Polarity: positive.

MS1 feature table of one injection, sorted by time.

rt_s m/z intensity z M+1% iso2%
666 102.087 4.1e0 - - -
667 522.344 1.2e1 - - -
667 117.931 8.1e0 - - -
667 130.970 3.3e1 - - -
667 156.969 1.0e1 - - -
667 114.974 8.1e0 - - -
667 337.288 6.1e0 - - -
667 139.019 5.1e0 - - -
668 167.993 3.0e0 - - -
668 241.883 3.1e1 - - -
668 130.011 9.1e0 - - -
669 579.283 2.4e1 - - -
669 112.519 1.8e1 - - -
669 199.985 7.1e0 - - -
669 111.983 1.7e1 - - -
669 117.953 8.1e0 - - -
669 102.019 6.1e0 - - -
669 354.309 3.0e0 - - -
670 139.991 3.6e1 - - -
670 601.265 4.1e0 - - -
670 128.951 2.9e1 - - -
670 140.998 1.5e1 - - -
670 313.907 9.1e0 - - -
670 101.509 6.1e0 - - -
670 171.156 4.1e0 - - -
671 277.223 2.5e1 - - -
671 169.982 1.7e1 - - -
671 140.953 9.4e0 - - -
671 102.514 3.0e0 - - -
671 112.085 3.0e0 - - -
672 254.920 5.1e0 - - -
672 172.953 2.0e0 - - -
672 635.208 9.1e0 - - -
672 452.240 6.1e0 - - -
673 542.290 4.1e0 - - -
673 114.076 3.0e0 - - -
673 143.963 2.3e1 - - -
673 259.885 3.0e0 - - -
674 111.522 3.0e1 - - -
674 112.517 1.6e1 - - -
674 171.991 1.4e1 - - -
674 165.990 1.2e1 - - -
674 101.005 7.1e0 - - -
674 114.976 6.6e0 - - -
674 172.953 2.0e0 - - -
674 184.990 3.3e1 - - -
674 146.983 4.1e0 - - -
675 130.010 9.1e0 - - -
675 108.963 4.1e0 - - -
675 109.100 3.0e0 - - -
675 353.273 2.7e1 - - -
675 115.964 2.5e1 - - -
675 287.642 3.0e0 - - -
676 115.966 3.0e1 - - -
676 113.014 1.5e1 - - -
676 109.019 4.1e0 - - -
676 111.921 3.0e0 - - -
676 110.020 3.5e1 - - -
676 337.273 9.1e0 - - -
676 102.035 5.1e0 - - -
677 101.511 6.1e0 - - -
677 101.008 5.1e0 - - -
678 102.509 5.1e0 - - -
678 102.132 5.1e0 - - -
678 130.966 2.9e1 - - -
678 507.299 5.1e0 - - -
678 691.291 2.0e0 - - -
679 114.071 4.1e0 - - -
679 208.936 3.0e0 - - -
679 128.954 3.0e1 - - -
679 335.256 2.3e1 - - -
679 282.905 1.0e1 - - -
680 580.297 1.0e1 - - -
680 187.962 4.1e0 - - -
680 161.971 3.0e0 - - -
680 284.915 6.1e0 - - -
681 154.966 1.3e1 - - -
681 103.956 4.1e0 - - -
681 520.551 2.0e0 - - -
681 158.004 1.3e1 - - -
682 143.957 2.5e1 - - -
682 579.287 1.8e1 - - -
682 223.988 1.2e1 - - -
682 117.965 1.0e1 - - -
682 245.882 7.1e0 - - -
682 183.975 5.1e0 - - -
683 145.961 1.0e1 - - -
683 145.930 7.5e0 - - -
683 632.206 6.1e0 - - -
684 479.295 3.8e1 - - -
684 334.251 3.0e0 - - -
684 113.018 1.5e1 - - -
684 158.008 1.3e1 - - -
684 263.240 3.0e0 - - -
685 122.972 4.1e0 - - -
685 579.278 3.2e1 - - -
685 580.289 1.3e1 - - -
685 532.360 1.0e1 - - -
685 288.625 6.1e0 - - -
686 125.966 9.1e0 - - -
686 620.254 8.1e0 - - -
686 184.987 3.4e1 - - -
686 101.010 8.1e0 - - -
686 240.103 4.1e0 - - -
687 124.954 5.1e0 - - -
687 441.353 2.0e0 - - -
687 335.262 1.7e1 - - -
687 159.969 1.3e1 - - -
687 130.008 9.1e0 - - -
688 115.967 2.1e1 - - -
688 149.987 6.5e0 - - -
688 114.978 6.3e0 - - -
689 111.983 1.8e1 - - -
689 337.274 9.1e0 - - -
689 101.511 4.1e0 - - -
689 126.979 4.1e0 - - -
689 572.255 3.4e0 - - -
689 143.050 3.0e0 - - -
689 130.970 2.8e1 - - -
689 100.010 1.3e1 - - -
689 101.070 1.0e1 - - -
689 125.970 6.1e0 - - -
690 469.231 8.1e0 - - -
691 186.961 4.0e1 - - -
691 184.984 3.4e1 - - -
691 117.962 8.1e0 - - -
691 108.515 2.0e0 - - -
691 112.517 1.9e1 - - -
691 109.519 3.0e0 - - -
692 138.988 6.4e0 - - -
692 178.998 5.1e0 - - -
692 113.017 1.9e1 - - -
692 140.958 1.6e1 - - -
692 112.965 1.4e1 - - -
692 114.074 4.1e0 - - -
693 100.511 3.5e1 - - -
693 143.959 3.1e1 - - -
693 282.906 7.1e0 - - -
693 278.895 3.0e0 - - -
693 617.231 2.0e0 - - -
694 169.978 1.1e1 - - -
694 112.117 5.6e0 - - -
694 568.239 9.1e0 - - -
695 115.967 1.9e1 - - -
695 223.989 1.7e1 - - -
696 113.014 2.1e1 - - -
696 159.971 1.5e1 - - -
696 100.012 1.2e1 - - -
696 101.509 9.1e0 - - -
696 127.964 4.1e0 - - -
696 617.231 2.0e0 - - -
696 314.904 5.1e0 - - -
696 108.964 4.1e0 - - -
696 262.873 4.1e0 - - -
696 288.142 3.0e0 - - -
697 156.986 1.5e1 - - -
697 479.299 1.7e1 - - -
697 145.957 1.2e1 - - -
697 130.012 8.1e0 - - -
697 213.888 5.1e0 - - -
697 112.085 4.1e0 - - -
697 140.471 2.0e0 - - -
698 111.979 1.5e1 - - -
698 101.071 1.1e1 - - -
698 114.974 7.1e0 - - -
698 109.019 6.1e0 - - -
698 182.193 4.1e0 - - -
698 201.014 4.1e0 - - -
698 337.277 1.1e1 - - -
699 140.957 1.4e1 - - -
699 260.892 3.0e0 - - -
699 101.512 9.1e0 - - -
700 165.988 1.6e1 - - -
700 195.994 4.5e0 - - -
700 353.265 2.3e1 - - -
700 112.977 7.1e0 - - -
700 113.162 2.0e0 - - -
701 112.521 1.5e1 - - -
702 130.966 2.4e1 - - -
702 532.346 7.1e0 - - -
703 182.181 7.1e0 - - -
703 253.048 5.1e0 - - -
703 109.022 3.0e0 - - -
703 128.953 3.0e1 - - -
703 147.968 7.2e0 - - -
703 101.507 7.1e0 - - -
703 114.020 7.1e0 - - -
704 158.002 1.3e1 - - -
704 313.911 6.1e0 - - -
705 143.966 2.7e1 - - -
705 102.090 4.1e0 - - -
705 142.960 7.3e0 - - -
706 182.969 3.2e1 - - -
706 130.970 2.9e1 - - -
706 115.969 2.3e1 - - -
706 114.969 7.0e0 - - -
706 102.027 4.1e0 - - -
707 275.891 3.9e0 - - -
707 113.513 3.0e0 - - -
707 468.064 2.0e0 - - -
707 112.346 3.0e0 - - -
707 111.843 2.0e0 - - -
708 178.991 7.1e0 - - -
708 102.506 6.1e0 - - -
708 154.987 2.8e1 - - -
708 258.899 1.4e1 - - -
708 101.073 1.2e1 - - -
708 101.506 8.1e0 - - -
708 109.023 5.1e0 - - -
709 182.973 3.4e1 - - -
709 153.014 3.0e0 - - -
709 580.745 2.0e0 - - -
709 184.987 3.1e1 - - -
709 597.305 5.1e0 - - -
709 543.422 4.1e0 - - -
710 125.966 9.1e0 - - -
710 245.883 6.1e0 - - -
710 100.008 6.1e0 - - -
710 111.761 3.0e0 - - -
710 101.006 8.1e0 - - -
711 393.317 6.6e0 - - -
711 573.424 3.0e0 - - -
711 101.963 3.0e0 - - -
711 284.921 1.0e1 - - -
711 147.972 3.0e0 - - -
711 353.295 3.0e0 - - -
712 140.992 2.5e1 - - -
712 154.968 1.5e1 - - -
712 640.184 4.1e0 - - -
712 542.413 4.1e0 - - -
713 112.961 1.2e1 - - -
713 522.281 9.1e0 - - -
713 124.969 5.1e0 - - -
713 158.096 2.0e0 - - -
713 130.970 2.7e1 - - -
713 101.069 1.5e1 - - -
713 100.014 1.0e1 - - -
713 275.882 5.1e0 - - -
714 111.523 3.1e1 - - -
714 254.927 8.1e0 - - -
714 454.366 2.2e1 - - -
714 528.413 1.8e1 - - -
714 259.901 3.0e0 - - -
715 322.293 1.2e1 - - -
715 101.511 1.0e1 - - -
715 579.290 7.1e0 - - -
715 396.334 3.2e1 - - -
715 112.517 2.1e1 - - -
715 291.249 1.3e1 - - -
715 138.985 1.0e1 - - -
715 114.015 4.8e0 - - -
716 445.313 2.4e1 - - -
716 102.508 3.0e0 - - -
716 410.353 3.4e1 - - -
716 223.989 2.1e1 - - -
716 165.988 1.3e1 - - -
717 286.907 6.1e0 - - -
717 137.967 1.3e1 - - -
717 102.127 6.7e0 - - -
717 337.280 5.1e0 - - -
717 487.334 3.0e0 - - -
718 161.969 4.7e0 - - -
718 379.310 3.0e1 - - -
718 186.986 2.5e1 - - -
718 157.999 1.1e1 - - -
718 109.023 6.1e0 - - -
719 396.339 3.7e1 - - -
719 243.883 1.8e1 - - -
719 149.031 5.1e0 - - -
719 287.911 3.0e0 - - -
719 107.089 2.0e0 - - -
719 459.323 1.2e1 - - -
719 159.973 1.2e1 - - -
719 467.358 8.1e0 - - -
720 182.967 3.0e1 - - -
720 366.327 2.4e1 - - -
720 182.201 6.1e0 - - -
720 166.954 4.1e0 - - -
720 108.514 4.1e0 - - -
720 108.019 2.0e0 - - -
720 454.294 2.2e1 - - -
720 142.991 1.2e1 - - -
720 254.911 5.1e0 - - -
720 103.956 3.0e0 - - -
720 195.134 2.0e0 - - -
721 371.268 1.2e1 - - -
721 114.019 7.1e0 - - -
721 149.992 5.5e0 - - -
721 223.990 2.2e1 - - -
721 542.432 6.1e0 - - -
721 372.283 4.1e0 - - -
722 112.093 3.0e0 - - -
723 243.891 1.3e1 - - -
723 195.992 9.1e0 - - -
723 108.958 4.1e0 - - -
724 153.960 7.1e0 - - -
724 149.957 1.0e1 - - -
725 468.373 1.3e1 - - -
725 327.255 6.1e0 - - -
725 525.400 3.0e0 - - -
725 278.907 3.0e0 - - -
725 110.518 7.1e0 - - -
726 143.962 4.0e1 - - -
726 102.011 4.1e0 - - -
726 445.306 1.5e1 - - -
726 305.270 9.1e0 - - -
727 349.292 1.4e1 - - -
727 171.992 1.1e1 - - -
727 178.993 7.1e0 - - -
727 172.959 2.0e0 - - -
727 182.964 3.0e1 - - -
727 158.002 1.7e1 - - -
727 117.958 1.2e1 - - -
727 101.507 9.1e0 - - -
727 595.268 2.0e0 - - -
728 396.331 2.4e1 - - -
728 125.970 1.2e1 - - -
728 169.979 1.2e1 - - -
728 101.074 1.1e1 - - -
728 402.294 7.1e0 - - -
728 397.327 7.1e0 - - -
728 124.957 5.5e0 - - -
728 102.031 3.0e0 - - -
728 100.238 2.0e0 - - -
729 244.882 6.1e0 - - -
729 259.881 3.0e0 - - -
729 410.346 2.2e1 - - -
729 112.958 1.3e1 - - -
729 108.968 5.1e0 - - -
730 128.957 2.3e1 - - -
730 223.990 2.3e1 - - -
730 495.848 3.0e0 - - -
730 137.967 1.2e1 - - -
730 411.358 8.1e0 - - -
730 114.014 5.1e0 - - -
730 117.931 3.0e0 - - -
730 131.931 3.0e0 - - -
731 111.982 1.5e1 - - -
731 156.995 1.5e1 - - -
731 137.972 1.0e1 - - -
731 313.907 9.1e0 - - -
731 533.355 5.2e0 - - -
731 144.974 8.1e0 - - -
732 117.966 1.4e1 - - -
732 178.991 6.1e0 - - -
732 262.142 5.1e0 - - -
732 153.996 5.1e0 - - -
732 160.966 4.8e0 - - -
732 401.287 3.8e1 - - -
732 379.310 2.3e1 - - -
732 243.890 1.7e1 - - -
732 354.919 5.1e0 - - -
732 275.879 3.0e0 - - -
733 144.988 1.2e1 - - -
733 111.524 3.9e1 - - -
733 454.300 2.3e1 - - -
733 142.990 1.5e1 - - -
733 284.911 1.4e1 - - -
733 146.976 6.1e0 - - -
733 138.958 3.0e0 - - -
734 115.965 2.6e1 - - -
734 101.966 6.1e0 - - -
734 146.956 3.0e0 - - -
734 145.951 1.3e1 - - -
734 101.007 6.1e0 - - -
734 305.281 5.1e0 - - -
735 124.962 1.2e1 - - -
735 274.867 6.1e0 - - -
735 182.969 3.4e1 - - -
735 165.985 2.0e1 - - -
735 130.010 7.1e0 - - -
735 138.958 3.0e0 - - -
735 112.252 2.0e0 - - -
736 178.995 7.8e0 - - -
736 112.320 3.0e0 - - -
736 410.782 4.1e0 - - -
737 158.005 1.5e1 - - -
737 137.963 1.4e1 - - -
737 149.976 8.8e0 - - -
737 142.957 6.5e0 - - -
737 110.515 4.1e0 - - -
737 478.307 2.0e0 - - -
737 454.293 1.6e1 - - -
737 242.890 1.2e1 - - -
737 101.508 7.1e0 - - -
738 410.359 9.1e0 - - -
738 141.984 2.6e1 - - -
738 128.950 2.0e1 - - -
738 112.093 4.1e0 - - -
739 182.973 3.3e1 - - -
739 140.959 1.7e1 - - -
739 113.523 3.0e0 - - -
739 124.958 8.1e0 - - -
739 112.421 3.0e0 - - -
740 109.019 4.1e0 - - -
740 130.969 2.1e1 - - -
740 224.986 6.1e0 - - -
741 143.958 3.7e1 - - -
741 215.900 3.0e0 - - -
741 140.998 3.0e1 - - -
